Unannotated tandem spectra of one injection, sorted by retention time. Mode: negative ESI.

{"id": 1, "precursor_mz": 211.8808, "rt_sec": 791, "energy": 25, "moz": [110.9340,126.9031,211.8807], "y": [1,100,22]}

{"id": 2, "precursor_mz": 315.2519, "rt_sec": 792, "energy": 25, "moz": [112.9837,114.0568,126.9030,168.0345,178.8968,178.9558,229.8192,229.8421,246.8840,246.9430,269.2097,287.2219,315.2520], "y": [6,2,2,2,3,5,3,2,4,6,2,4,100]}

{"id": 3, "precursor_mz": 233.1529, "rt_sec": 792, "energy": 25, "moz": [97.0643,100.0655,100.9241,115.9189,116.9187,117.9265,136.9304,159.0645,164.9243,165.0395,176.9404,188.9411,233.1530], "y": [17,3,9,4,8,5,10,38,55,4,5,9,100]}

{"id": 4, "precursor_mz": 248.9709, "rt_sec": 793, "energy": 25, "moz": [112.9838,136.9078,180.8963,180.9106,180.9710,248.9713], "y": [100,3,1,8,2,72]}

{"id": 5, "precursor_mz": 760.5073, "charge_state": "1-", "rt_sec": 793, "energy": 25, "moz": [112.9845,126.9032,217.9979,226.9191,234.2587], "y": [2,100,2,6,2]}

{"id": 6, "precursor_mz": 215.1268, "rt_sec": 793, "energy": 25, "moz": [214.9590,215.0079,215.0468,215.0570,215.1251], "y": [1,100,1,1,1]}

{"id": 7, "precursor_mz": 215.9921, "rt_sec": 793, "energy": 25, "moz": [144.0072,215.9919], "y": [2,100]}

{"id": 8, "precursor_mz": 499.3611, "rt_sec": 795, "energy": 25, "moz": [110.9311,125.0954,126.9032,158.9770,187.0952,226.9581,243.1227,255.2313,261.1328,294.8855,499.3636], "y": [11,100,10,20,55,17,38,94,38,32,43]}

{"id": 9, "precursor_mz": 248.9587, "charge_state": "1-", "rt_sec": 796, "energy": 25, "moz": [112.9838,136.9080,180.9107,180.9712], "y": [100,3,8,1]}

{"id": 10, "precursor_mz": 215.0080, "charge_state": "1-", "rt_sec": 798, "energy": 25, "moz": [215.0078,215.0468,215.0567], "y": [100,1,1]}

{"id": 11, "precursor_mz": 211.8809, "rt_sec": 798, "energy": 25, "moz": [126.9032,211.8806], "y": [100,23]}

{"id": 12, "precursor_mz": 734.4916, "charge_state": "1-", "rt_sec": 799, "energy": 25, "moz": [94.9471,126.9032,204.9690,226.9680,302.0580,612.6251], "y": [2,100,1,5,2,1]}

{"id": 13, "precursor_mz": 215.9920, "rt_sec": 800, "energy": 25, "moz": [144.0073,215.9919], "y": [2,100]}

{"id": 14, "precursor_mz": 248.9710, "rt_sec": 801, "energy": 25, "moz": [112.9838,136.9085,180.9113,180.9709,198.9199,248.9713], "y": [100,3,8,2,1,78]}

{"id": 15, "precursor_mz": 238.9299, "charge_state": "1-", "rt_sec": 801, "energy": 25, "moz": [102.9550,112.9838,126.9033,135.0903,170.8820,171.0093,172.0254,195.0999,195.1366,223.0257], "y": [100,9,22,3,5,5,3,4,9,3]}

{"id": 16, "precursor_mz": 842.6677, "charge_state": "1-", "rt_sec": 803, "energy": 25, "moz": [89.0227,101.0228,103.8969,113.0221,119.0325,150.1470,634.6099,796.6663], "y": [32,44,18,29,22,19,94,100]}

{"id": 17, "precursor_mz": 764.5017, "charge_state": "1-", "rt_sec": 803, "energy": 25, "moz": [126.9031,246.3067,298.9052,340.8137,381.8682], "y": [100,4,4,4,4]}

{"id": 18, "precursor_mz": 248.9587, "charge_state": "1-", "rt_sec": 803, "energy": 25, "moz": [112.9838,126.9036,136.9081,180.8956,180.9104,180.9717], "y": [100,1,3,1,8,2]}

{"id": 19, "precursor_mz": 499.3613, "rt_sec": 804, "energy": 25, "moz": [110.9230,125.0952,126.9030,158.9771,174.9533,187.0954,226.9628,227.0155,243.1219,255.2312,261.1322,294.8841,477.3922], "y": [6,91,11,29,10,47,17,22,35,100,41,23,9]}

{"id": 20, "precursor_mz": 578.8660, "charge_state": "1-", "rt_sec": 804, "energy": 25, "moz": [101.0873,102.9552,112.9837,133.0976,160.1108,168.0422,238.9300,288.0011,306.8557,306.9192,325.0460], "y": [35,100,62,27,31,38,80,31,31,49,29]}

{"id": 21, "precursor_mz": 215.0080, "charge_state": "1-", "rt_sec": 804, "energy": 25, "moz": [214.9594,214.9689,215.0079,215.0467,215.0573], "y": [1,1,100,1,1]}

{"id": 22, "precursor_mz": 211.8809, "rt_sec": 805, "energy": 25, "moz": [98.2772,126.9031,211.8806], "y": [1,100,23]}

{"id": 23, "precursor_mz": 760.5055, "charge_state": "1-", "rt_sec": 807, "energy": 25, "moz": [93.0106,112.9840,126.9032,228.7978,228.8205,270.7324,617.5060], "y": [5,5,100,8,6,5,6]}

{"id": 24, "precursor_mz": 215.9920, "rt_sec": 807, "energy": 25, "moz": [144.0072,215.9914], "y": [2,100]}

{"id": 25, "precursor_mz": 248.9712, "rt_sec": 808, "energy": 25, "moz": [112.9838,126.9031,136.9082,180.8966,180.9108,180.9701,248.9713], "y": [100,1,3,1,8,1,89]}

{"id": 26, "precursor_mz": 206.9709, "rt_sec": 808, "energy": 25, "moz": [118.9911,121.0279,139.0003,141.8197,161.0440,162.9581,162.9810,163.0749,163.1093,164.1947,164.8936,206.9707], "y": [14,4,6,2,4,2,100,2,2,1,8,42]}

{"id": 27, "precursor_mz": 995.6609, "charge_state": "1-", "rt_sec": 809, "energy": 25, "moz": [112.9838,180.9719,227.8919,460.3725,799.6642,957.1440], "y": [100,12,6,3,20,3]}

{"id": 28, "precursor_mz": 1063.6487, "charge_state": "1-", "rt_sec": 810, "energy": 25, "moz": [104.0163,112.9838,113.1209,180.9708,226.9223,248.9583,429.9024,799.6562,805.8949], "y": [3,100,3,8,11,11,3,4,3]}

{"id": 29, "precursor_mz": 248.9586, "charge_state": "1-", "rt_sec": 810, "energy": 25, "moz": [112.9838,136.9081,154.9720,180.9109,180.9715], "y": [100,3,1,7,1]}

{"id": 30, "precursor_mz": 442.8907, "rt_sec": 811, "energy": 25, "moz": [102.9551,112.9838,238.9290,353.7187], "y": [100,19,37,18]}

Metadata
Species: Mus musculus
MS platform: Thermo Q Exactive Plus Orbitrap
Treatment: normal diet
Genotype: wild type
Material: liver
Time: 16 weeks
Method: negative mode, reversed phase C18
Run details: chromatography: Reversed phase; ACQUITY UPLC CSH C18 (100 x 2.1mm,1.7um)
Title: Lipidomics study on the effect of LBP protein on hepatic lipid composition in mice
